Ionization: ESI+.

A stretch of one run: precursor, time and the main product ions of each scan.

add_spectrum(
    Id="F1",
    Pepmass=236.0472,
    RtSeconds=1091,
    mz=np.array([176.984, 193.026, 125.004, 132.993, 153.954, 176.999, 148.990, 175.019, 162.970, 177.989, 174.984, 194.992, 136.951, 158.973, 108.958, 211.973, 105.934, 97.009, 167.973, 196.022, 154.960, 195.989, 135.941, 134.986, 232.955, 130.977, 161.993, 90.952]),
    intensity=np.array([999, 337, 333, 271, 255, 243, 218, 197, 189, 189, 185, 185, 164, 148, 136, 136, 132, 127, 127, 127, 123, 123, 119, 111, 111, 107, 107, 103])
)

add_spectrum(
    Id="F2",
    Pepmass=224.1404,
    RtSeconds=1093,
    mz=np.array([93.068, 165.055, 121.064, 91.054, 121.033, 171.016, 176.985, 114.959, 103.066, 167.097, 88.950, 102.050, 202.968, 103.052, 148.998, 94.070, 107.056, 120.053, 166.048, 119.064, 212.930, 111.985, 126.929, 177.953, 200.989, 154.077, 119.051, 126.092]),
    intensity=np.array([999, 954, 800, 227, 142, 138, 138, 134, 126, 126, 122, 122, 118, 114, 110, 102, 102, 102, 102, 97, 97, 93, 89, 89, 89, 81, 73, 65])
)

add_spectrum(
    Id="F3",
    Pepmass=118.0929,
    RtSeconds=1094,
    mz=np.array([105.039, 92.052, 115.008, 113.965, 88.931, 105.071]),
    intensity=np.array([999, 749, 693, 638, 472, 305])
)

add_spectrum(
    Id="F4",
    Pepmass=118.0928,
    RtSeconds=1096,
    mz=np.array([118.096, 88.930, 96.006, 115.051, 89.937, 105.038, 96.033, 113.962, 110.989, 72.940, 102.947]),
    intensity=np.array([999, 725, 705, 705, 666, 666, 627, 549, 490, 470, 392])
)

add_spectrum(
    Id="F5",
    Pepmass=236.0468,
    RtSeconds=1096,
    mz=np.array([176.987, 125.003, 175.019, 160.988, 117.956, 148.987, 149.987, 193.035, 151.984, 130.012, 147.022, 158.980, 135.946, 185.986, 132.996, 147.946, 197.884, 225.883, 141.023, 151.006, 100.974, 195.869, 130.979, 152.992, 174.022, 90.946, 113.963, 120.959]),
    intensity=np.array([999, 649, 409, 254, 210, 188, 159, 159, 155, 133, 129, 129, 125, 125, 118, 118, 118, 118, 114, 114, 111, 111, 107, 103, 103, 100, 100, 96])
)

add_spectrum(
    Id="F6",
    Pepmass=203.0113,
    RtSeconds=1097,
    mz=np.array([148.989, 136.953, 159.971, 84.961, 118.943, 88.969, 132.995, 131.969, 199.998, 132.978, 129.958, 98.987, 116.962, 118.959, 123.940, 126.967, 128.981, 148.950, 131.978, 113.965, 179.002, 114.989, 129.019, 134.995, 117.997, 145.990, 152.984, 154.958]),
    intensity=np.array([999, 898, 663, 445, 428, 378, 378, 353, 302, 294, 277, 269, 269, 269, 269, 269, 252, 252, 243, 235, 235, 227, 227, 227, 218, 218, 218, 218])
)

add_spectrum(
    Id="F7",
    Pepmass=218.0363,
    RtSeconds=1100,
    mz=np.array([176.983, 148.991, 114.983, 100.967, 158.971, 179.010, 162.970, 153.954, 88.970, 174.988, 177.983, 191.003, 106.965, 118.944, 141.960, 154.961, 146.970, 157.975, 136.960, 194.989, 117.959, 132.986, 195.009, 130.010, 145.052, 131.003, 159.964, 172.004]),
    intensity=np.array([999, 428, 284, 282, 215, 155, 146, 136, 131, 127, 127, 127, 124, 117, 117, 117, 115, 103, 88, 84, 81, 81, 81, 79, 76, 74, 69, 69])
)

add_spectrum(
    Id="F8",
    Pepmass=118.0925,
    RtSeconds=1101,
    mz=np.array([105.039, 87.005, 114.042, 113.965, 96.009, 100.943, 96.941, 115.099]),
    intensity=np.array([999, 893, 454, 409, 394, 394, 379, 197])
)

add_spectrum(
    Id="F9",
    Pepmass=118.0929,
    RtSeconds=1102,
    mz=np.array([113.966, 105.038, 111.984, 99.949, 106.946, 104.967, 105.024]),
    intensity=np.array([999, 837, 540, 432, 405, 351, 324])
)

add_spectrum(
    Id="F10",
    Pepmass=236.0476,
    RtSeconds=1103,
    mz=np.array([176.986, 125.002, 152.997, 175.021, 193.028, 135.968, 106.995, 153.006, 90.947, 107.002, 175.011, 136.957, 175.108, 177.990, 156.000, 159.971, 95.083, 130.977, 89.937, 114.980, 158.984, 131.007, 153.953, 151.954, 165.033, 179.072, 198.911, 113.960]),
    intensity=np.array([999, 509, 400, 266, 235, 223, 208, 200, 196, 137, 133, 129, 129, 129, 121, 121, 118, 114, 110, 110, 110, 106, 106, 98, 98, 98, 98, 94])
)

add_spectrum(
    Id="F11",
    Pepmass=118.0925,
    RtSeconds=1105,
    mz=np.array([113.962, 99.947, 105.046, 97.048, 111.988, 105.036, 91.879, 102.058]),
    intensity=np.array([999, 861, 661, 538, 430, 415, 138, 138])
)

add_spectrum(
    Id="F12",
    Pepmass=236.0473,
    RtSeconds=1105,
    mz=np.array([176.984, 125.002, 194.995, 135.945, 158.970, 152.999, 132.994, 202.075, 117.952, 154.962, 175.055, 180.976, 97.012, 106.987, 155.941, 120.949, 165.992, 176.021, 218.051, 219.047, 92.945, 108.963, 116.974, 131.047, 135.966, 157.111, 202.971, 234.225]),
    intensity=np.array([999, 526, 343, 303, 290, 187, 183, 161, 147, 147, 147, 138, 134, 134, 134, 129, 129, 129, 125, 125, 120, 116, 116, 116, 116, 116, 116, 116])
)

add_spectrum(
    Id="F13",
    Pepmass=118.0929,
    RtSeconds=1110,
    mz=np.array([118.096, 96.012, 110.067, 96.036]),
    intensity=np.array([999, 345, 333, 297])
)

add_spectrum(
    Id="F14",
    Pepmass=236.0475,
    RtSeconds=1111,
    mz=np.array([176.984, 158.975, 193.029, 178.990, 175.014, 106.991, 152.993, 125.004, 176.996, 194.999, 150.122, 143.117, 211.986, 193.005, 199.914, 178.080, 72.938, 212.946, 135.945, 167.067, 88.966, 89.963, 100.990, 162.009, 104.953, 107.973, 148.989, 232.978]),
    intensity=np.array([999, 524, 387, 246, 222, 190, 176, 158, 155, 141, 120, 116, 113, 109, 109, 106, 102, 102, 98, 98, 95, 95, 95, 95, 88, 88, 88, 88])
)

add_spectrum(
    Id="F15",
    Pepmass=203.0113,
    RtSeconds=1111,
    mz=np.array([159.969, 88.969, 102.947, 130.976, 133.008, 179.023, 185.980, 84.963, 84.956, 149.000, 144.958, 150.990, 148.989, 163.932, 177.982, 158.908, 177.994, 114.987, 95.047, 112.962, 102.958, 137.953, 168.952, 106.946, 132.968, 146.998, 86.955, 136.953]),
    intensity=np.array([999, 504, 407, 389, 345, 300, 292, 283, 256, 256, 248, 248, 239, 239, 239, 230, 230, 221, 212, 212, 203, 203, 203, 195, 195, 195, 186, 186])
)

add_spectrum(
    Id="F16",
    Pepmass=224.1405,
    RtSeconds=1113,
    mz=np.array([165.056, 91.053, 121.064, 93.070, 224.142, 79.054, 92.057, 181.089, 103.052, 165.078, 125.947, 222.121, 111.046, 131.983, 107.043, 153.972, 119.047, 135.114, 202.025, 120.053, 140.926, 166.060, 95.049, 122.993, 191.034, 202.975, 171.964, 222.073]),
    intensity=np.array([999, 741, 400, 330, 283, 203, 200, 200, 178, 174, 138, 134, 127, 127, 113, 105, 102, 102, 102, 98, 98, 94, 91, 91, 91, 87, 84, 80])
)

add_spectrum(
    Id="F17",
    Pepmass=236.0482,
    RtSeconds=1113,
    mz=np.array([125.001, 176.983, 175.019, 106.994, 153.957, 193.035, 100.968, 125.013, 116.930, 136.950, 135.966, 133.998, 120.961, 107.954, 193.948, 130.981, 121.006, 116.983, 229.930, 134.963, 138.046, 163.973, 87.046, 195.075, 196.017, 97.006, 114.984, 150.009]),
    intensity=np.array([999, 827, 611, 507, 410, 403, 365, 358, 276, 276, 268, 261, 253, 246, 246, 239, 231, 224, 224, 201, 201, 201, 194, 194, 194, 186, 186, 186])
)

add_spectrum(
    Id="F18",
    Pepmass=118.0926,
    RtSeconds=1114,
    mz=np.array([118.092, 105.046, 95.014, 95.107, 94.011, 107.018, 72.937, 115.008, 112.951]),
    intensity=np.array([999, 291, 268, 268, 260, 236, 189, 173, 142])
)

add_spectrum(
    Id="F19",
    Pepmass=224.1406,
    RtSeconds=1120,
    mz=np.array([91.054, 165.049, 93.068, 165.058, 224.144, 121.067, 119.049, 92.056, 127.036, 157.993, 85.030, 92.068, 94.084, 186.933, 211.982, 214.941, 166.060, 90.052, 77.037, 120.055, 116.969, 180.984, 104.058, 91.978, 139.981, 90.999, 201.115]),
    intensity=np.array([999, 855, 612, 534, 291, 198, 96, 92, 92, 92, 89, 89, 86, 86, 86, 86, 79, 75, 72, 72, 68, 62, 51, 41, 41, 38, 38])
)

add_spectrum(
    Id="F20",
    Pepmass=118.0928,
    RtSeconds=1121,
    mz=np.array([108.993, 113.963, 106.943, 115.979, 93.062, 90.117, 82.056]),
    intensity=np.array([999, 833, 583, 583, 527, 305, 250])
)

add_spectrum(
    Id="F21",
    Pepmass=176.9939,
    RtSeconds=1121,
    mz=np.array([125.000, 148.991, 133.070, 97.015, 149.994, 144.990, 155.937, 116.990, 118.104, 136.955, 150.097, 125.032, 98.976, 130.979, 135.945, 137.037, 91.051, 100.994]),
    intensity=np.array([999, 514, 268, 239, 232, 224, 203, 174, 166, 166, 166, 159, 145, 138, 130, 116, 80, 58])
)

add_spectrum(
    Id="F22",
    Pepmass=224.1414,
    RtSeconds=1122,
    mz=np.array([121.063, 91.053, 165.056, 122.062, 92.058, 93.070, 166.059, 165.077, 179.129, 95.049, 125.004, 135.016, 145.063, 102.047, 84.959, 139.978, 175.964, 207.144, 118.865, 151.965, 103.058, 114.056, 103.034, 80.908, 148.967, 195.863]),
    intensity=np.array([999, 703, 703, 242, 228, 205, 201, 128, 128, 119, 119, 119, 119, 114, 109, 109, 109, 109, 105, 105, 100, 100, 64, 59, 55, 50])
)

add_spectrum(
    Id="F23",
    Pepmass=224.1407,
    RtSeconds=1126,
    mz=np.array([91.054, 121.064, 165.056, 149.024, 78.048, 93.071, 194.119, 81.032, 90.046, 148.956, 84.958, 166.980, 79.053, 158.001, 132.964, 167.057, 138.971, 178.970, 181.059, 118.041, 174.972, 154.998, 93.081, 222.235, 144.121, 173.971, 121.880, 176.987]),
    intensity=np.array([999, 936, 810, 207, 196, 185, 115, 111, 107, 107, 104, 92, 89, 89, 85, 85, 81, 70, 70, 63, 63, 59, 52, 52, 44, 44, 41, 41])
)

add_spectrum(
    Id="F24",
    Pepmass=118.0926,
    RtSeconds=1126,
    mz=np.array([114.047, 90.901, 97.006, 73.923]),
    intensity=np.array([999, 777, 749, 388])
)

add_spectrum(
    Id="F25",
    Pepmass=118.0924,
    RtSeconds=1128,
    mz=np.array([114.964, 105.035, 115.008, 111.983, 90.949, 113.967, 98.937]),
    intensity=np.array([999, 861, 861, 792, 758, 620, 448])
)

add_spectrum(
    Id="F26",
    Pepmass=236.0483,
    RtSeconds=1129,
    mz=np.array([125.002, 176.983, 152.998, 118.977, 178.998, 158.971, 97.018, 102.954, 176.970, 106.989, 166.028, 118.090, 191.000, 121.006, 186.977, 118.942, 177.990, 216.042, 108.958, 195.013, 77.038, 134.991, 167.043, 132.993, 147.941, 193.984, 100.969, 136.953]),
    intensity=np.array([999, 409, 217, 199, 170, 148, 141, 141, 141, 119, 119, 112, 112, 105, 105, 98, 98, 98, 94, 94, 90, 90, 90, 87, 87, 87, 83, 83])
)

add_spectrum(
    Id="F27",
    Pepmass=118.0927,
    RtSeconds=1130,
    mz=np.array([95.530, 105.698, 86.180, 110.329, 98.017, 109.257]),
    intensity=np.array([999, 384, 346, 346, 269, 269])
)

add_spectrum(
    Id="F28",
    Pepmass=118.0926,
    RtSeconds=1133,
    mz=np.array([96.538, 113.962, 86.217, 85.425, 98.143, 96.338]),
    intensity=np.array([999, 699, 400, 366, 366, 333])
)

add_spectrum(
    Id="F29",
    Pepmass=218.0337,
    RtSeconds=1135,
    mz=np.array([176.984, 132.994, 114.983, 177.002, 148.991, 162.968, 153.955, 177.980, 88.967, 100.968, 118.981, 194.991, 177.990, 154.961, 158.979, 136.954, 133.950, 159.967, 136.991, 178.984, 118.967, 177.015, 118.940, 174.984, 90.952, 195.013, 135.002, 202.169]),
    intensity=np.array([999, 358, 182, 182, 179, 169, 156, 146, 144, 139, 136, 136, 134, 124, 124, 121, 119, 111, 103, 88, 86, 78, 76, 76, 73, 73, 71, 71])
)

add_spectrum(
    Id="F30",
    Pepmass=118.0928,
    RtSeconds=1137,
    mz=np.array([105.040, 110.987, 111.982, 87.007, 87.902, 77.923]),
    intensity=np.array([999, 321, 321, 274, 178, 119])
)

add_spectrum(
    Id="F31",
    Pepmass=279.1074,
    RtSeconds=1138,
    mz=np.array([176.984, 149.022, 153.954, 135.945, 179.000, 148.989, 153.964, 136.952, 205.016, 238.049, 194.997, 203.002, 180.980, 118.942, 130.984, 158.972, 149.036, 203.010, 223.025, 195.998, 150.026, 219.055, 160.988, 191.003, 178.984, 219.070, 107.949, 114.985]),
    intensity=np.array([999, 830, 442, 246, 242, 234, 233, 225, 223, 200, 170, 155, 135, 129, 121, 119, 118, 99, 95, 92, 87, 83, 76, 70, 64, 63, 62, 60])
)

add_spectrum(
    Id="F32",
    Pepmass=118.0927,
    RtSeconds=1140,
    mz=np.array([118.096, 97.048, 90.945, 96.027, 96.005, 91.059, 105.036, 113.962, 78.895, 108.115, 70.998, 96.902]),
    intensity=np.array([999, 350, 300, 280, 220, 180, 170, 170, 140, 110, 100, 90])
)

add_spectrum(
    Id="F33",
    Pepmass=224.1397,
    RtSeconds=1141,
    mz=np.array([91.053, 93.069, 165.052, 121.065, 165.062, 166.058, 222.107, 101.040, 134.986, 202.968, 82.040, 163.041, 78.049, 79.069, 94.072, 149.019, 194.889, 198.956, 212.883, 178.123, 196.972, 108.054, 135.055, 80.058, 103.052, 165.004, 120.053, 119.051]),
    intensity=np.array([999, 931, 731, 673, 604, 253, 234, 161, 161, 156, 151, 151, 146, 141, 141, 141, 141, 141, 141, 132, 132, 127, 127, 122, 122, 122, 117, 112])
)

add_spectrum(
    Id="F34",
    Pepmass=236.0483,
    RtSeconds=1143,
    mz=np.array([176.982, 175.021, 193.028, 125.004, 153.953, 97.008, 106.991, 139.027, 126.965, 178.978, 195.067, 125.958, 231.961, 177.992, 195.996, 219.031, 134.997, 135.948, 159.977, 78.996, 160.988, 218.011, 74.939, 226.894, 148.987, 178.017, 165.037, 176.025]),
    intensity=np.array([999, 416, 312, 294, 267, 253, 208, 172, 149, 149, 145, 136, 136, 131, 127, 127, 118, 118, 118, 108, 99, 99, 90, 86, 81, 81, 72, 68])
)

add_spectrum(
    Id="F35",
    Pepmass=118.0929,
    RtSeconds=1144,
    mz=np.array([83.928, 113.962, 81.998]),
    intensity=np.array([999, 799, 400])
)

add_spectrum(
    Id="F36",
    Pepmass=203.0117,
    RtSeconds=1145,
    mz=np.array([84.960, 114.951, 193.042, 161.968, 136.952, 154.963, 123.952, 173.133, 157.048, 106.949, 97.925, 149.021, 181.038, 108.958, 114.982, 131.974, 115.981, 121.072, 132.980, 150.978, 99.042, 116.972, 117.038, 119.959, 159.975, 159.030, 176.983, 124.955]),
    intensity=np.array([999, 453, 446, 377, 369, 346, 284, 269, 246, 230, 223, 223, 215, 207, 192, 192, 184, 184, 184, 184, 177, 177, 177, 177, 169, 161, 161, 146])
)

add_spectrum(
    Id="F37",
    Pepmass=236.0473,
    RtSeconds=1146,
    mz=np.array([176.985, 106.994, 125.001, 193.033, 117.956, 118.944, 136.955, 152.993, 193.974, 120.956, 196.002, 125.009, 134.982, 175.033, 125.020, 150.965, 133.010, 200.002, 211.944, 173.933, 142.001, 194.996, 195.011, 115.962, 175.013, 194.979, 135.973, 178.996]),
    intensity=np.array([999, 377, 367, 331, 321, 276, 266, 221, 196, 176, 176, 161, 161, 156, 151, 146, 141, 135, 135, 130, 125, 125, 125, 120, 120, 120, 115, 115])
)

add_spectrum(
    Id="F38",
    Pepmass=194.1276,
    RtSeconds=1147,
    mz=np.array([135.044, 188.926, 133.064, 107.047, 136.046, 149.135, 160.097, 112.072, 176.071, 120.085, 138.072, 149.914, 71.992, 115.138, 154.859]),
    intensity=np.array([999, 194, 164, 130, 126, 109, 99, 95, 85, 78, 72, 55, 34, 34, 34])
)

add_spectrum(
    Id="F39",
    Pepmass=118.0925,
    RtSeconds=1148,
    mz=np.array([112.951, 115.007, 90.907, 102.052, 105.036, 72.009]),
    intensity=np.array([999, 818, 787, 666, 575, 333])
)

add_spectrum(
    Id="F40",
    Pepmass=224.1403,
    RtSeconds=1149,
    mz=np.array([165.056, 91.055, 121.067, 93.069, 119.046, 166.060, 79.054, 102.049, 180.055, 84.042, 95.049, 149.021, 94.047, 103.055, 153.009, 116.969, 120.058, 90.902, 152.126, 201.043, 184.914]),
    intensity=np.array([999, 778, 570, 340, 235, 194, 136, 91, 86, 83, 80, 75, 72, 69, 69, 64, 50, 47, 33, 33, 30])
)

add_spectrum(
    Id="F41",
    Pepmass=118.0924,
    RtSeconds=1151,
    mz=np.array([118.089, 105.042, 104.017, 90.945, 111.985, 91.060, 106.902, 112.046, 104.872, 102.117]),
    intensity=np.array([999, 178, 105, 96, 81, 72, 57, 45, 42, 39])
)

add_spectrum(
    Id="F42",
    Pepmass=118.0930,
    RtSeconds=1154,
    mz=np.array([105.038, 118.096, 113.962, 89.940, 113.980, 107.951, 76.958]),
    intensity=np.array([999, 666, 456, 438, 438, 333, 140])
)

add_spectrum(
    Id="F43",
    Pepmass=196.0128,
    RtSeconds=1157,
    mz=np.array([135.042, 107.049, 194.113, 168.956, 164.945, 108.962, 125.020, 130.998, 169.976, 123.064, 190.966, 132.996, 131.951, 111.081, 172.949, 186.937, 138.830, 146.051]),
    intensity=np.array([999, 555, 435, 287, 259, 250, 231, 231, 231, 222, 213, 194, 185, 157, 130, 130, 92, 92])
)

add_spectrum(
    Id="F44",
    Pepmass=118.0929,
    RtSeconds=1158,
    mz=np.array([114.984, 90.954, 88.934, 107.854, 115.934, 99.861]),
    intensity=np.array([999, 962, 481, 370, 296, 259])
)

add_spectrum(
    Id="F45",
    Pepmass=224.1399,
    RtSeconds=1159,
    mz=np.array([165.056, 93.067, 224.143, 92.060, 91.053, 149.027, 121.064, 119.051, 165.069, 133.958, 116.970, 166.067, 100.082, 103.055, 123.117, 135.048, 158.987, 138.989, 93.078, 151.941, 148.970, 175.007, 187.144, 77.038, 153.931, 166.052, 105.041, 122.069]),
    intensity=np.array([999, 447, 347, 269, 248, 195, 182, 174, 169, 156, 148, 148, 143, 135, 126, 126, 126, 122, 117, 117, 113, 113, 113, 104, 104, 96, 91, 91])
)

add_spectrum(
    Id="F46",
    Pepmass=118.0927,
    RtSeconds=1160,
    mz=np.array([105.036, 108.024, 84.939, 102.951, 82.951, 90.052]),
    intensity=np.array([999, 864, 783, 756, 702, 297])
)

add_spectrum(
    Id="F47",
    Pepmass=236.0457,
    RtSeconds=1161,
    mz=np.array([193.030, 106.988, 158.975, 125.003, 194.993, 176.987, 152.998, 175.019, 162.966, 134.986, 153.955, 125.961, 136.948, 140.028, 154.001, 176.975, 118.940, 147.950, 135.968, 232.952, 176.100, 136.957, 146.031, 176.999, 189.086, 153.980, 196.049, 218.063]),
    intensity=np.array([999, 591, 586, 492, 431, 356, 314, 305, 272, 239, 230, 192, 169, 155, 155, 155, 141, 141, 136, 136, 131, 127, 127, 122, 122, 117, 117, 117])
)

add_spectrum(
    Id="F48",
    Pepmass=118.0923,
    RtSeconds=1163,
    mz=np.array([90.946, 105.039, 113.965, 89.035, 90.899, 77.099, 105.003, 108.065]),
    intensity=np.array([999, 999, 937, 905, 437, 406, 343, 312])
)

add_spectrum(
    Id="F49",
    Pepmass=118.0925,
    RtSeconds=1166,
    mz=np.array([105.038, 99.949, 90.946, 91.054]),
    intensity=np.array([999, 538, 519, 423])
)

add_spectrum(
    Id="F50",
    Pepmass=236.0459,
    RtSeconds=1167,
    mz=np.array([125.000, 106.992, 175.014, 193.025, 153.006, 176.991, 176.977, 131.974, 149.034, 151.021, 135.941, 194.979, 167.943, 152.994, 179.002, 204.938, 135.955, 177.034, 178.972, 72.938, 148.984, 154.931, 97.009, 196.981, 87.003, 105.033, 116.033, 86.965]),
    intensity=np.array([999, 993, 850, 428, 379, 279, 248, 211, 211, 205, 192, 192, 186, 180, 174, 174, 168, 168, 168, 161, 161, 161, 155, 155, 143, 143, 143, 136])
)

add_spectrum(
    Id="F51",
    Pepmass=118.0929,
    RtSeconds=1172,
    mz=np.array([105.036, 105.044, 98.894, 113.960, 94.032, 114.096]),
    intensity=np.array([999, 775, 734, 652, 306, 163])
)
